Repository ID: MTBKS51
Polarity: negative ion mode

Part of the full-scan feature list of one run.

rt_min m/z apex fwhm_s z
0.71 615.895 1.5e2 4 -
0.71 617.891 1.3e2 3 -
0.71 729.874 1.1e2 3 -
0.72 272.954 1.1e3 5 -
0.72 500.916 6.8e2 4 -
0.72 288.934 6.5e2 5 1
0.72 402.914 5.5e2 4 -
0.72 516.894 5.4e2 4 1
0.72 502.916 5.2e2 3 1
0.72 501.917 4.4e2 3 -
0.72 386.938 4.1e2 4 -
0.72 273.960 3.9e2 4 -
0.72 174.954 3.7e2 5 -
0.72 388.936 2.5e2 3 -
0.72 532.871 2.4e2 4 1
0.72 614.900 2.2e2 3 -
0.72 404.912 2.1e2 4 1
0.72 616.895 2.0e2 3 -
0.72 746.855 1.9e2 3 -
0.72 387.939 1.9e2 3 -
0.72 646.849 1.8e2 4 1
0.72 744.854 1.8e2 3 -
0.72 418.892 1.7e2 4 -
0.72 745.857 1.6e2 4 -
0.72 730.874 1.5e2 3 -
0.72 860.837 1.3e2 3 -
0.72 747.840 1.2e2 3 -
0.72 874.812 1.1e2 3 1
0.72 974.818 1.0e2 3 -
0.72 763.817 9.7e1 3 -
0.72 990.790 9.7e1 3 -
0.72 776.809 8.1e1 3 1
0.72 732.868 8.0e1 2 -
0.72 877.800 7.4e1 2 -
0.72 116.987 7.2e1 5 -
0.72 988.793 7.0e1 3 -
0.72 749.827 5.9e1 2 -
0.72 972.814 5.9e1 2 -
0.73 630.873 3.0e2 3 1
0.73 304.913 1.6e2 4 -
0.73 760.833 1.5e2 3 1
0.73 289.937 1.4e2 3 -
0.73 633.869 1.2e2 3 -
0.73 728.873 1.1e2 3 -
0.73 861.830 9.9e1 3 1
0.73 748.846 9.8e1 4 -
0.73 973.825 6.9e1 3 -
0.73 991.775 6.4e1 3 -
0.74 114.986 3.8e2 6 -
0.74 634.862 9.3e1 3 -
0.74 115.989 8.0e1 5 -
0.75 274.956 4.7e2 4 -
0.76 158.974 9.7e2 6 -
0.76 245.062 2.5e2 3 -
0.76 160.976 1.8e2 5 -
0.77 242.937 9.6e2 2 -
0.77 326.900 7.5e2 3 -
0.77 410.860 6.1e2 2 -
0.77 244.939 2.7e2 2 -
0.77 328.899 2.5e2 2 -
0.77 159.980 2.1e2 5 -
0.77 258.917 1.3e2 2 -
0.77 145.930 7.5e1 3 -
0.78 548.762 7.3e2 3 -
0.78 632.723 6.0e2 3 -
0.78 716.685 5.2e2 3 -
0.78 802.650 3.6e2 2 -
0.78 466.800 3.0e2 3 -
0.78 968.570 2.6e2 2 -
0.78 1136.500 1.9e2 2 -
0.78 1390.387 1.4e2 3 -
0.78 382.967 1.1e2 2 -
0.79 296.880 1.2e3 3 -
0.79 380.841 9.0e2 3 -
0.79 464.802 6.9e2 3 -
0.79 550.763 3.3e2 3 -
0.79 382.840 3.1e2 3 -
0.79 718.684 3.0e2 2 -
0.79 298.879 3.0e2 3 -
0.79 215.044 1.5e2 3 -
0.79 112.985 1.1e2 3 -
0.79 214.923 8.4e1 3 -
0.79 1900.136 6.2e1 3 -
0.79 890.568 6.0e2 2 -
0.79 638.680 5.6e2 2 -
0.79 212.921 4.7e2 3 -
0.79 640.679 3.4e2 3 -
0.79 1060.495 2.9e2 2 -
0.79 472.759 2.3e2 2 -
0.80 128.956 2.6e3 3 1
0.80 470.761 5.7e2 3 -
0.80 814.564 2.1e2 3 -
0.80 646.645 1.8e2 2 -
0.80 562.683 1.4e2 2 -
0.80 986.458 1.0e2 3 -
0.81 257.065 2.8e2 3 -
0.82 104.034 6.7e2 2 -
0.82 173.102 6.1e2 3 -
0.82 131.081 2.5e2 5 -
0.83 131.045 7.4e2 2 -
0.83 108.902 5.1e2 2 -
0.83 110.899 4.2e2 2 -
0.84 132.029 9.1e2 2 -
0.84 127.050 2.8e2 2 -
0.84 333.058 2.4e2 4 -
0.85 162.937 1.9e3 2 -
0.85 245.043 2.6e2 4 -
0.85 208.056 2.3e2 2 -
0.85 197.918 2.1e2 4 -
0.85 538.727 1.7e2 3 -
0.85 573.708 1.3e2 2 -
0.85 639.682 1.2e2 2 -
0.85 434.801 8.7e1 4 -
0.85 671.680 7.9e1 2 -
0.86 259.022 6.4e1 5 -
0.87 107.993 6.0e1 5 -
0.89 232.898 7.5e1 4 -
0.89 165.040 6.0e1 5 -
0.90 603.003 1.1e2 4 -
0.91 232.892 1.1e2 6 -
0.92 565.044 4.7e2 15 1
0.92 316.739 2.4e2 3 -
0.92 261.074 8.5e1 5 -
0.93 606.067 1.2e2 6 -
0.93 710.924 6.2e1 5 -
0.94 404.105 2.4e2 4 -
0.94 262.058 1.4e2 3 -
0.95 791.031 4.6e3 3 1
0.95 718.148 2.3e3 2 1
0.95 753.078 1.2e3 2 1
0.95 511.960 9.0e2 7 -
0.95 439.080 8.7e2 3 1
0.95 474.006 5.3e2 2 -
0.95 799.066 5.3e2 2 -
0.95 476.989 5.3e2 4 -
0.95 455.993 5.2e2 2 1
0.95 854.074 2.2e2 2 -
0.95 513.958 2.2e2 7 -
0.95 819.133 1.2e2 3 -
0.95 538.090 1.1e2 2 -
0.95 194.927 9.3e1 3 -
0.95 1210.044 7.6e1 4 -
0.95 1004.208 7.1e1 2 -
0.95 526.921 6.3e1 4 -
0.96 422.017 2.4e3 3 -
0.96 837.023 7.1e2 3 1
0.96 341.106 5.9e2 3 1
0.96 424.025 4.3e2 3 -
0.96 423.030 4.1e2 3 -
0.96 1206.039 3.5e2 3 1
0.96 1039.148 1.8e2 3 -
0.96 259.013 1.3e2 3 -
0.96 358.026 9.9e1 3 -
0.96 775.047 8.0e1 3 -
0.96 478.990 7.6e1 4 -
0.96 115.003 7.6e1 9 -
0.96 1254.024 7.3e1 2 -
0.96 926.965 2.8e2 5 -
0.96 540.051 1.7e2 4 -
0.96 175.023 1.3e2 4 -
0.96 928.959 1.2e2 3 -
0.96 209.064 8.8e1 4 -
0.96 927.953 8.1e1 3 -
0.96 179.051 6.8e1 5 -
0.98 647.887 1.4e2 7 -
0.99 133.013 6.7e1 7 -
0.99 685.841 6.4e1 6 -
0.99 603.002 6.3e1 5 -
1.00 232.887 6.5e1 4 -
1.03 566.049 8.0e1 9 -
1.22 175.022 6.5e1 4 -
1.23 344.035 6.7e1 6 -
1.29 359.996 7.6e1 7 -
1.29 358.021 1.2e2 4 -
1.30 423.028 4.8e2 3 -
1.30 424.022 4.7e2 3 1
1.30 358.027 1.2e2 4 -
1.34 344.029 9.4e1 3 -
1.35 337.075 1.8e2 5 -
1.36 337.078 1.6e2 4 -
1.40 376.036 9.6e1 9 -
1.43 358.988 2.4e2 9 -
1.45 344.030 1.8e2 10 -
1.45 308.073 6.8e1 6 -
1.45 651.109 6.7e1 4 -
1.46 272.087 2.1e2 8 1
1.46 359.995 1.9e2 9 -
1.46 128.033 7.8e1 9 -
1.46 288.065 6.9e1 6 1
1.48 306.072 7.4e2 8 -
1.48 666.070 2.3e2 7 1
1.48 254.076 1.4e2 8 -
1.48 307.080 1.2e2 5 -
1.48 210.086 8.6e1 9 1
1.48 143.045 8.5e1 8 -
1.55 540.050 2.5e2 7 1
1.63 436.037 1.6e2 7 -
1.71 128.033 6.7e1 10 -
1.84 330.115 9.6e1 3 -
1.87 763.209 9.2e1 3 -
1.89 611.140 3.6e2 4 1
1.91 513.141 1.1e2 4 1
1.97 515.161 1.5e2 5 -
1.98 515.155 1.3e2 4 -
1.98 645.186 6.8e1 5 -
2.02 647.199 1.1e2 3 1
2.06 685.177 8.0e1 4 -
2.19 340.127 9.9e1 3 -
2.23 500.141 8.8e1 4 -
2.32 536.107 7.6e2 3 1
2.33 589.024 7.9e1 4 -
2.39 464.069 1.6e2 4 -
2.44 341.090 2.2e2 3 -
2.57 477.027 6.8e1 2 -
2.57 164.070 6.3e1 3 -
2.58 408.026 4.5e2 3 -
2.58 407.032 4.2e2 3 -
2.58 479.038 8.8e1 3 -
2.58 463.044 8.0e1 4 -
2.59 422.021 3.4e2 4 -
2.66 315.071 7.2e1 4 -
2.68 374.057 2.2e2 4 -
2.68 322.092 1.3e2 2 -
2.87 478.080 1.4e3 3 1
2.93 533.150 1.2e2 4 -
2.98 727.187 2.6e2 4 1
3.13 420.039 9.3e2 3 1
3.13 436.039 3.5e2 4 -
3.14 436.035 3.1e2 4 -
3.14 508.096 2.8e2 3 1
3.16 323.129 7.3e2 3 -
3.16 324.137 1.2e2 3 -
3.21 429.983 6.4e1 3 -
3.21 285.055 7.1e2 2 -
3.21 286.064 1.1e2 4 -
3.22 371.096 1.4e2 4 -
3.31 551.173 3.5e2 3 1
3.37 591.017 3.5e2 3 -
3.38 494.094 3.3e3 3 1
3.38 1040.127 1.1e2 2 -
3.38 1009.180 7.9e1 3 -
3.38 642.986 6.7e1 3 -
3.39 449.040 1.3e3 4 -
3.39 428.102 6.6e2 3 -
3.39 993.072 2.9e2 3 1
3.39 985.214 2.6e2 2 1
3.39 572.058 2.3e2 3 -
3.39 860.203 1.2e2 3 -
3.39 1487.199 1.1e2 3 -
3.39 290.981 8.8e1 5 -
3.39 964.119 8.1e1 3 -
3.39 248.846 7.0e1 4 -
3.40 940.168 4.6e2 3 1
3.40 948.021 2.0e2 3 -
3.40 815.155 2.0e2 3 1
3.40 895.113 1.8e2 3 -
3.40 962.142 8.5e1 3 -
3.40 1444.141 8.3e1 2 -
3.40 996.071 7.3e1 3 -
3.40 950.022 6.5e1 4 1
3.41 450.050 3.0e2 3 -
3.41 479.044 2.1e2 3 1
3.41 527.010 1.1e2 3 -
3.41 388.070 9.9e1 3 -
3.41 463.048 9.8e1 3 -
3.41 919.081 7.9e1 3 -
3.41 259.011 6.8e1 5 -
3.42 451.050 2.0e2 5 -
3.42 545.971 1.5e2 4 -
3.44 223.058 2.8e2 3 -
3.44 385.111 1.0e2 2 -
3.50 160.040 6.4e1 3 -
3.52 388.072 2.2e2 3 -
3.53 446.119 6.2e1 3 -
3.55 755.200 1.1e2 3 1
3.56 408.128 1.1e2 3 -
3.70 508.094 1.3e2 3 -
3.74 771.195 2.8e2 3 1
3.74 223.061 7.0e1 3 -
3.75 739.200 2.0e3 3 1
3.75 1133.308 7.8e1 3 1
3.76 443.995 5.9e1 3 -
3.80 450.054 6.5e1 4 -
3.83 223.056 1.0e3 4 -
3.84 386.110 1.4e3 3 -
3.84 205.042 1.3e3 3 -
3.84 824.140 9.0e2 3 -
3.84 247.058 6.1e2 3 -
3.84 1210.265 4.6e2 3 1
3.84 190.023 4.0e2 4 -
3.84 387.120 3.1e2 4 -
3.84 206.054 3.0e2 4 1
3.84 771.225 2.7e2 2 -
3.84 164.046 2.4e2 4 -
3.84 265.070 2.4e2 4 -
3.84 325.091 2.0e2 4 -
3.84 224.064 1.8e2 4 -
3.84 769.216 1.7e2 3 1
3.84 826.142 1.1e2 3 -
3.84 861.126 1.0e2 3 -
3.84 221.078 1.0e2 3 -
3.84 248.065 9.9e1 2 -
3.84 870.156 9.7e1 4 -
3.84 862.125 9.6e1 3 -
3.84 607.160 9.3e1 4 -
3.84 295.083 9.3e1 4 -
3.84 473.089 8.9e1 3 -
3.84 501.077 8.9e1 3 -
3.84 509.973 7.4e1 5 -
3.84 116.927 6.7e1 15 -
3.84 522.981 6.5e1 3 -
3.84 526.036 6.3e1 4 -
3.84 822.151 5.9e1 4 -
3.85 871.157 3.7e2 3 1
3.85 551.173 2.6e2 5 1
3.85 427.098 8.2e1 3 1
3.86 530.032 4.4e2 5 1
3.87 468.148 1.3e2 3 -
3.87 431.186 7.5e1 3 -
3.89 233.068 1.0e2 3 -
3.89 593.148 9.2e1 3 -
3.90 232.074 1.6e2 3 -
3.92 873.156 8.9e1 4 -
3.92 477.045 3.4e3 4 -
3.92 478.059 9.8e2 3 -
3.92 479.059 6.8e2 3 -
3.92 509.051 1.9e2 4 -
3.92 575.977 1.5e2 3 -
3.92 493.059 1.3e2 3 -
3.93 481.056 3.2e2 4 -
3.94 506.115 4.6e2 3 1
3.96 389.121 3.2e2 3 1
3.96 551.174 2.2e2 3 -
3.96 193.049 1.1e2 3 -
3.96 341.104 1.0e2 4 -
3.97 484.028 1.9e2 4 1
3.98 755.196 2.4e3 3 1
3.98 385.104 1.5e3 2 -
3.98 205.048 4.5e2 3 1
3.98 386.115 3.9e2 4 -
3.98 223.059 3.4e2 3 -
3.98 824.146 1.7e2 2 -
3.98 247.058 1.6e2 3 -
3.98 190.026 8.7e1 3 1
3.98 164.046 5.8e1 4 -
3.99 609.144 1.6e2 3 1
3.99 519.185 1.2e2 3 -
3.99 681.230 1.1e2 5 -
3.99 808.113 7.2e1 4 -
4.03 431.189 2.9e2 3 -
4.03 389.120 2.0e2 4 1
4.03 551.165 1.0e2 5 1
4.03 195.066 7.0e1 3 -
4.04 369.079 3.4e2 3 -
4.04 193.048 1.6e2 4 -
4.04 650.092 6.6e1 4 -
4.12 533.162 1.0e2 4 1
4.15 825.242 7.3e1 2 -
4.17 369.083 1.7e2 3 -
4.18 460.129 1.4e2 3 -
4.20 209.045 6.4e1 4 -
4.22 1033.380 1.0e2 3 1
4.23 901.263 6.3e1 3 -
4.25 389.121 8.5e1 5 -
4.26 593.145 1.0e3 5 1
4.26 692.068 6.0e1 3 -
4.27 322.092 2.6e2 3 -
4.29 420.036 8.2e1 5 1
4.36 943.345 6.5e1 4 1
4.36 753.213 1.7e2 4 -
4.37 753.224 1.6e2 4 1
4.39 480.104 7.5e1 3 1
4.41 582.093 1.0e2 3 1
4.44 521.196 7.3e1 3 1
4.45 739.201 4.0e2 4 1
4.45 329.138 5.8e1 5 -
4.50 578.979 6.8e1 5 -
4.51 480.053 2.4e3 4 1
4.51 509.054 1.2e2 4 -
4.52 477.052 2.4e3 3 1
4.52 446.040 6.4e2 3 -
4.52 447.049 4.7e2 4 -
4.52 448.061 3.1e2 3 -
4.52 575.981 1.1e2 4 -
4.52 464.070 1.0e2 5 -
4.52 449.056 9.4e1 4 -
4.56 530.105 1.8e2 4 -
4.57 431.189 3.4e2 3 1
4.57 510.052 7.4e1 4 -
4.57 485.112 6.9e1 4 -
4.58 753.214 6.9e1 3 -
4.60 753.227 6.0e1 6 -
4.61 577.145 3.1e3 3 -
4.61 578.155 9.8e2 4 1
4.61 676.072 1.9e2 4 -
4.61 677.074 1.4e2 4 1
4.67 565.189 1.5e2 4 1
4.69 329.137 1.8e2 3 -
4.69 521.201 1.6e2 4 1
4.69 359.147 7.3e1 2 -
